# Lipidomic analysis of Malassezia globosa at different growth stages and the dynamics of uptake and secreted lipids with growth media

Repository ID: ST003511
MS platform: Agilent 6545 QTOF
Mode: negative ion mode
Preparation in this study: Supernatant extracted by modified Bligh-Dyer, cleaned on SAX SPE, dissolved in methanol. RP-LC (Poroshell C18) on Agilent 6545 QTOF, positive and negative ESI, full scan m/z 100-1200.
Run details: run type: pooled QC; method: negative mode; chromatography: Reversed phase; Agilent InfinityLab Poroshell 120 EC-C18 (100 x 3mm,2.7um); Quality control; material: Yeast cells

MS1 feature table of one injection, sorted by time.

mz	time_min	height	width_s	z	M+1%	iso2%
180.924	0.15	1.0e3	2	-	-	-
157.872	0.23	1.4e3	2	-	-	-
134.008	0.23	1.5e3	2	-	-	-
221.024	0.26	1.3e3	6	-	-	-
203.016	0.27	1.4e3	18	-	-	-
106.041	0.29	1.1e3	2	-	-	-
153.016	0.33	1.0e3	8	-	-	-
135.005	0.34	1.4e3	4	-	-	-
146.965	0.42	1.4e3	4	-	-	-
220.027	0.42	1.1e3	4	-	-	-
109.041	0.42	1.7e3	5	-	-	-
220.027	0.50	1.3e3	9	-	-	-
225.795	0.54	1.3e3	2	-	-	-
134.009	0.54	1.0e3	3	-	-	-
121.041	0.60	1.2e3	2	-	-	-
130.017	0.61	1.8e3	6	-	-	-
1101.592	0.66	1.4e3	4	-	-	-
1145.619	0.66	1.0e3	4	-	-	-
1057.564	0.66	1.0e3	4	-	-	-
155.874	0.67	2.4e3	4	-	-	-
102.957	0.67	1.1e3	2	-	-	-
132.923	0.67	1.0e3	5	-	-	-
694.897	0.67	2.7e3	4	1	54	34
608.931	0.67	1.3e3	3	-	-	-
1249.664	0.67	1.1e3	3	-	-	-
1397.776	0.68	3.2e3	4	1	76	39
1441.803	0.68	2.5e3	4	1	65	-
719.372	0.68	2.1e3	4	1	41	-
116.026	0.68	1.7e3	5	-	-	-
768.878	0.68	1.6e3	3	-	-	-
670.896	0.68	1.4e3	2	-	-	-
1529.853	0.68	1.3e3	3	1	75	68
680.882	0.68	1.3e3	4	-	-	-
622.946	0.68	1.2e3	4	-	-	-
913.487	0.68	1.1e3	3	-	-	-
808.430	0.68	1.0e3	4	-	-	-
708.912	0.68	2.5e3	3	1	64	41
682.913	0.68	2.0e3	3	1	41	48
634.930	0.68	1.9e3	4	1	49	50
1485.828	0.68	1.8e3	4	1	67	37
119.025	0.68	1.4e3	6	-	-	-
728.864	0.68	1.4e3	3	1	72	43
851.452	0.68	1.3e3	4	-	-	-
662.870	0.68	1.3e3	3	-	-	-
895.477	0.68	1.2e3	3	-	-	-
128.036	0.68	1.1e3	2	-	-	-
668.898	0.69	2.3e3	4	-	-	-
157.872	0.69	1.8e3	4	-	-	-
754.863	0.69	1.8e3	3	1	60	60
675.347	0.69	1.8e3	4	-	-	-
631.320	0.69	1.5e3	3	-	-	-
648.855	0.69	1.1e3	4	1	53	44
1045.566	0.69	2.8e3	4	1	70	28
763.398	0.69	2.3e3	4	1	40	-
1001.540	0.69	2.3e3	4	1	45	-
274.972	0.69	2.1e3	4	-	-	-
807.424	0.69	1.8e3	5	-	-	-
648.946	0.69	1.5e3	4	1	50	44
1293.693	0.69	1.4e3	4	1	45	-
288.988	0.70	2.6e3	3	1	33	-
311.170	0.70	1.6e3	5	-	-	-
157.013	0.70	1.5e3	3	-	-	-
742.879	0.70	1.1e3	4	-	-	-
181.072	0.70	1.1e3	4	-	-	-
182.979	0.71	2.6e3	4	-	-	-
215.005	0.71	2.6e3	4	-	-	-
957.514	0.71	1.5e3	4	1	66	-
334.940	0.71	1.4e3	4	-	-	-
199.023	0.71	1.3e3	3	-	-	-
311.105	0.71	1.1e3	2	-	-	-
168.963	0.71	1.0e3	4	-	-	-
487.307	0.72	1.4e3	4	-	-	-
182.988	0.72	1.4e3	7	-	-	-
216.012	0.72	1.2e3	3	-	-	-
327.048	0.72	1.2e3	2	-	-	-
315.039	0.72	3.0e3	2	1	32	-
404.139	0.72	2.6e3	1	-	-	-
147.045	0.72	2.0e3	2	-	-	-
303.088	0.72	2.0e3	2	-	-	-
113.025	0.72	1.6e3	5	-	-	-
230.072	0.72	1.5e3	2	-	-	-
258.065	0.72	1.5e3	3	-	-	-
433.133	0.72	1.5e3	1	-	-	-
113.041	0.72	1.4e3	1	-	-	-
213.056	0.72	1.2e3	2	-	-	-
218.072	0.73	2.7e3	2	-	-	-
230.109	0.73	1.8e3	1	-	-	-
292.089	0.73	1.7e3	1	-	-	-
247.062	0.73	1.7e3	4	-	-	-
217.069	0.73	1.2e3	1	-	-	-
216.056	0.73	1.2e3	3	-	-	-
129.056	0.73	1.1e3	8	-	-	-
189.039	0.73	3.0e3	2	-	-	-
259.099	0.73	2.0e3	2	-	-	-
157.068	0.73	1.9e3	1	-	-	-
187.041	0.73	1.6e3	3	-	-	-
186.044	0.73	1.6e3	2	-	-	-
161.044	0.73	1.6e3	2	-	-	-
219.031	0.73	1.5e3	4	-	-	-
159.028	0.73	1.4e3	5	-	-	-
188.043	0.73	1.4e3	2	-	-	-
305.085	0.73	1.3e3	1	-	-	-
130.017	0.74	2.9e3	1	-	-	-
233.044	0.74	2.6e3	2	-	-	-
204.017	0.74	2.4e3	3	-	-	-
261.041	0.74	2.1e3	1	-	-	-
259.043	0.74	2.0e3	1	-	-	-
232.048	0.74	1.8e3	2	-	-	-
163.039	0.74	1.6e3	2	-	-	-
170.833	0.74	1.6e3	5	-	-	-
205.051	0.74	1.5e3	2	-	-	-
217.033	0.74	1.5e3	2	-	-	-
172.830	0.74	1.4e3	1	-	-	-
304.049	0.74	1.2e3	2	-	-	-
202.039	0.74	1.2e3	1	-	-	-
105.017	0.74	1.2e3	3	-	-	-
230.051	0.74	1.1e3	3	-	-	-
203.035	0.74	1.1e3	2	-	-	-
311.023	0.74	1.1e3	2	-	-	-
267.016	0.74	1.0e3	2	-	-	-
205.014	0.74	3.0e3	3	-	-	-
133.009	0.74	2.9e3	4	-	-	-
132.013	0.74	2.6e3	2	-	-	-
157.015	0.74	1.5e3	2	-	-	-
173.082	0.74	1.5e3	2	-	-	-
305.047	0.74	1.4e3	2	-	-	-
235.041	0.74	1.4e3	2	-	-	-
127.897	0.74	1.3e3	3	-	-	-
202.019	0.74	1.2e3	2	-	-	-
176.020	0.74	1.1e3	2	-	-	-
134.008	0.75	1.4e3	1	-	-	-
177.017	0.75	1.1e3	2	-	-	-
135.005	0.75	1.1e3	3	-	-	-
146.966	0.76	3.0e3	3	-	-	-
225.796	0.76	1.5e3	2	-	-	-
169.834	0.76	1.3e3	4	-	-	-
131.071	0.77	3.3e3	3	-	-	-
1265.698	0.77	2.3e3	5	1	74	-
1089.592	0.77	1.7e3	4	-	-	-
1354.754	0.77	1.3e3	4	-	-	-
754.862	0.77	1.1e3	4	1	55	-
622.947	0.77	1.0e3	3	-	-	-
1441.803	0.77	1.0e3	4	-	-	-
1221.671	0.78	2.6e3	4	1	62	-
1178.649	0.78	1.5e3	4	-	-	-
675.346	0.78	1.2e3	5	1	45	-
288.987	0.78	3.2e3	4	1	23	16
708.913	0.78	2.2e3	4	1	60	55
682.913	0.78	1.9e3	4	1	64	40
119.050	0.78	1.9e3	2	-	-	-
289.042	0.78	1.6e3	3	-	-	-
1310.727	0.78	1.6e3	4	-	-	-
662.870	0.78	1.2e3	4	-	-	-
636.870	0.78	1.1e3	3	-	-	-
1485.825	0.78	1.0e3	4	-	-	-
196.995	0.79	3.1e3	3	-	-	-
348.954	0.79	2.7e3	4	-	-	-
768.879	0.79	2.2e3	4	-	-	-
460.272	0.79	2.2e3	5	-	-	-
1133.619	0.79	1.9e3	5	1	66	-
1397.776	0.79	1.8e3	4	1	73	30
1045.567	0.79	1.6e3	5	1	52	-
694.896	0.79	1.4e3	3	-	-	-
895.477	0.79	1.2e3	4	-	-	-
1205.638	0.79	1.1e3	4	1	49	-
1353.751	0.79	2.0e3	4	-	-	-
497.053	0.79	1.7e3	3	-	-	-
763.399	0.79	1.7e3	5	-	-	-
648.947	0.79	1.6e3	2	1	46	37
251.096	0.79	1.1e3	2	-	-	-
1177.645	0.80	2.3e3	4	-	-	-
1309.723	0.80	2.0e3	5	-	-	-
197.952	0.80	1.8e3	4	-	-	-
742.880	0.80	1.5e3	5	-	-	-
145.087	0.80	1.4e3	2	-	-	-
636.962	0.80	1.4e3	3	-	-	-
199.098	0.80	1.2e3	4	-	-	-
341.036	0.80	1.1e3	4	-	-	-
461.071	0.80	1.0e3	6	-	-	-
277.908	0.81	2.3e3	4	-	-	-
807.424	0.81	2.3e3	4	-	-	-
662.962	0.81	1.1e3	4	-	-	-
617.045	0.81	1.1e3	3	1	64	86
514.286	0.81	1.2e3	2	-	-	-
496.058	0.81	1.1e3	3	-	-	-
453.287	0.81	1.1e3	4	-	-	-
248.972	0.82	3.2e3	8	-	-	-
559.020	0.82	3.0e3	3	1	49	64
495.055	0.82	1.8e3	4	-	-	-
421.038	0.82	1.2e3	4	1	44	68
490.283	0.82	3.0e3	4	1	36	-
392.010	0.82	1.3e3	4	-	-	-
352.992	0.82	1.3e3	5	-	-	-
419.245	0.82	1.2e3	5	-	-	-
743.880	0.82	1.1e3	4	-	-	-
107.025	0.83	2.5e3	5	-	-	-
393.006	0.83	2.4e3	4	-	-	-
378.992	0.83	2.0e3	2	1	40	-
667.028	0.83	1.8e3	2	1	43	-
390.014	0.83	1.7e3	2	-	-	-
